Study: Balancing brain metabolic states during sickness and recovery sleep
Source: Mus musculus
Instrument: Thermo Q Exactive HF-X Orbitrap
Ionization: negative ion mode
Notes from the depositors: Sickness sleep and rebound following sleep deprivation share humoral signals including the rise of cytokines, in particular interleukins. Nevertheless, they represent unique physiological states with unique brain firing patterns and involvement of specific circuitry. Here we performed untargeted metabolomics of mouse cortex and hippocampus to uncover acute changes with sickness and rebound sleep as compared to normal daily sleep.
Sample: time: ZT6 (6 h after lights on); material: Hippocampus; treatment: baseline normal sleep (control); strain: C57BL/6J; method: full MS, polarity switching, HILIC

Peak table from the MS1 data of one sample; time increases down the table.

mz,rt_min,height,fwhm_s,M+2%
123.0214,0.16,4.4e5,6,-
121.0293,0.18,3.9e6,16,-
93.0345,0.18,3.6e6,13,-
112.0515,0.18,1.2e6,6,-
95.9800,0.18,4.5e5,16,-
128.0352,0.20,3.7e6,7,-
105.0556,0.26,4.5e5,40,-
112.0515,0.28,1.2e6,11,-
84.0090,0.28,1.1e6,11,-
93.0345,0.30,3.7e6,5,-
121.0293,0.32,4.1e6,10,-
143.1076,0.32,3.2e6,18,-
255.2328,0.34,3.2e6,18,-
123.0215,0.34,4.3e5,10,-
93.0345,0.41,3.7e6,10,-
219.1752,0.41,3.3e6,21,-
106.0409,0.45,4.1e6,7,-
85.0294,0.45,7.6e5,6,-
84.0090,0.47,1.1e6,9,-
166.9935,0.49,9.5e5,16,-
91.0300,0.53,4.6e5,6,-
128.0352,0.54,3.8e6,15,-
112.0515,0.56,1.2e6,13,-
85.0294,0.56,7.8e5,5,-
121.0294,0.58,3.8e6,6,-
76.9700,0.60,4.1e5,24,-
174.0406,0.62,2.3e6,5,-
132.0565,0.64,4.5e5,9,-
91.0300,0.68,4.2e5,18,-
136.0514,0.68,3.7e5,9,-
106.0409,0.70,3.6e6,17,-
143.1075,0.70,3.4e6,14,-
255.2328,0.70,3.0e6,14,-
107.0361,0.70,5.3e5,9,-
174.0406,0.73,2.3e6,26,-
128.0352,0.75,3.6e6,5,-
138.0195,0.75,3.4e6,14,-
84.0090,0.75,1.2e6,15,-
166.9935,0.75,1.1e6,9,-
121.0293,0.77,4.2e6,5,-
93.0345,0.77,3.8e6,9,-
121.0294,0.81,4.0e6,16,-
135.9449,0.81,8.0e5,82,-
76.9700,0.81,3.9e5,7,-
255.2328,0.83,3.1e6,23,-
82.0410,0.83,3.9e5,7,-
87.0451,0.85,3.6e6,5,-
85.0294,0.85,7.4e5,8,-
123.0215,0.87,4.3e5,17,-
84.0090,0.89,1.2e6,14,-
129.0920,0.91,2.6e6,28,-
123.0214,0.93,4.6e5,5,-
105.0556,0.93,4.2e5,15,-
121.0293,0.94,4.2e6,8,-
73.0294,0.96,2.2e6,66,-
101.0607,0.98,4.5e6,14,-
93.0345,1.00,3.9e6,10,-
123.0215,1.02,4.5e5,30,-
128.0352,1.04,3.5e6,7,-
112.0515,1.04,1.0e6,9,-
85.0294,1.04,8.1e5,16,-
84.0090,1.13,1.2e6,10,-
83.0250,1.15,1.1e6,14,-
82.0410,1.15,4.0e5,7,-
93.0345,1.17,3.9e6,13,-
109.0406,1.17,1.5e6,15,-
107.0362,1.17,1.0e6,5,-
91.0300,1.17,9.4e5,15,-
132.0565,1.17,7.8e5,6,-
92.0253,1.17,5.9e5,15,-
120.0566,1.17,5.6e5,15,-
136.0514,1.17,5.4e5,7,-
145.0518,1.17,5.3e5,7,-
163.0624,1.17,4.9e5,6,-
110.0358,1.17,4.9e5,14,-
148.0515,1.17,4.7e5,14,-
133.0518,1.17,4.3e5,5,-
121.0518,1.17,4.2e5,5,-
130.0408,1.17,4.1e5,7,-
105.0457,1.17,3.8e5,15,-
134.0358,1.17,3.6e5,15,-
150.0671,1.17,3.4e5,14,-
111.0562,1.17,3.3e5,15,-
118.0409,1.17,3.2e5,5,-
101.0607,1.19,4.3e6,10,-
865.5031,1.21,5.4e5,8,-
121.0293,1.23,4.3e6,22,-
473.2823,1.23,2.4e6,10,-
421.2264,1.23,6.7e5,11,-
353.2153,1.23,6.0e5,10,-
101.0607,1.25,4.5e6,8,-
534.9843,1.25,3.8e6,12,-
293.1792,1.25,3.3e6,10,6
506.9891,1.25,2.7e6,13,-
442.9932,1.25,2.3e6,12,-
309.1741,1.25,4.8e5,7,-
323.1683,1.25,4.2e5,10,-
81.2970,1.25,3.4e5,10,-
834.5302,1.27,4.4e6,8,17
128.0352,1.27,3.7e6,26,-
